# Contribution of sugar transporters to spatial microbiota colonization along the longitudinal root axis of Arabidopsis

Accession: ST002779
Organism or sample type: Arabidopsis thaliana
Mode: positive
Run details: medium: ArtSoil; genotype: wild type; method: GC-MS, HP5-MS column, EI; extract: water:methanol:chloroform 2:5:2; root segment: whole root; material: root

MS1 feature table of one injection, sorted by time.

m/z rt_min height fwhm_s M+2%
305.143 18.12 7.6e3 2 -
262.130 18.12 6.7e3 2 -
103.057 18.12 6.7e3 3 -
117.038 18.12 6.3e3 2 -
129.070 18.12 4.8e3 2 -
169.069 18.12 4.6e3 2 -
129.038 18.12 4.4e3 2 -
89.041 18.12 3.7e3 2 -
205.105 18.13 1.3e4 2 -
189.077 18.13 5.8e3 2 -
206.102 18.13 4.0e3 2 -
204.101 18.13 3.3e4 2 -
91.054 18.13 1.4e4 2 -
209.098 18.13 3.7e3 2 -
133.015 18.13 3.7e3 4 -
387.144 18.15 6.1e3 2 24
299.073 18.16 6.3e3 2 15
117.037 18.25 1.0e4 2 -
369.319 18.25 5.6e3 2 10
129.038 18.25 5.2e3 2 -
331.159 18.29 9.9e3 2 -
319.159 18.29 6.7e3 2 19
307.158 18.29 5.8e3 2 18
262.129 18.29 5.3e3 2 9
332.160 18.29 3.8e3 2 -
217.106 18.29 2.1e4 2 -
191.092 18.29 1.1e4 2 11
205.106 18.29 4.6e3 2 -
259.119 18.29 4.4e3 2 -
421.210 18.29 3.8e3 2 29
78.030 18.31 3.6e3 4 -
319.159 18.34 5.1e3 3 14
307.159 18.34 4.6e3 2 17
331.160 18.34 7.6e3 2 -
103.057 18.34 5.0e3 4 -
259.119 18.34 3.7e3 2 14
169.069 18.37 2.2e4 2 6
191.093 18.37 1.5e4 3 8
183.083 18.37 1.5e4 1 -
189.078 18.37 7.3e3 2 -
